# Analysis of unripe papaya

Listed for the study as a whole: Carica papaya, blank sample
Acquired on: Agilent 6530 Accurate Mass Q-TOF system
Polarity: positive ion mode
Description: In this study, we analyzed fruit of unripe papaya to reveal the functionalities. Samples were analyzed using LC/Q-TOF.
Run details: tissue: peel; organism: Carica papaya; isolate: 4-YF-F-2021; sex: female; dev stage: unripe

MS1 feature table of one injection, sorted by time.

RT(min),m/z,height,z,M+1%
16.12,109.944,1.3e3,-,-
16.14,374.217,1.6e3,-,-
16.17,128.952,2.4e3,-,-
16.17,182.982,1.6e3,-,-
16.21,112.957,1.3e3,-,-
16.23,223.153,2.8e3,-,-
16.26,122.053,2.6e3,-,-
16.26,182.978,1.4e3,-,-
16.28,186.958,1.2e3,-,-
16.29,182.981,1.6e3,-,-
16.33,130.968,1.5e3,-,-
16.33,193.142,1.3e3,-,-
16.33,246.177,2.6e3,-,-
16.33,182.980,1.6e3,-,-
16.39,142.963,1.3e3,-,-
16.39,154.968,1.2e3,-,-
16.40,288.144,3.0e3,-,-
16.40,388.254,1.3e3,-,-
16.45,121.139,1.7e3,-,-
16.46,140.953,2.9e3,-,-
16.46,182.976,1.3e3,-,-
16.47,186.956,1.3e3,-,-
16.50,112.957,1.3e3,-,-
16.50,257.192,1.7e3,-,-
16.51,182.981,1.9e3,-,-
16.51,109.945,1.3e3,-,-
16.52,147.043,1.3e3,-,-
16.54,131.930,1.3e3,-,-
16.54,420.186,2.4e3,-,-
16.54,446.201,1.5e3,-,-
16.55,257.194,1.2e3,-,-
16.55,182.982,1.5e3,-,-
16.58,150.045,1.4e3,-,-
16.59,182.980,1.6e3,-,-
16.62,245.185,2.2e3,-,-
16.62,117.933,1.3e3,-,-
16.63,186.958,1.2e3,-,-
16.64,319.205,1.7e3,-,-
16.64,245.187,1.6e3,-,-
16.65,199.998,1.2e3,-,-
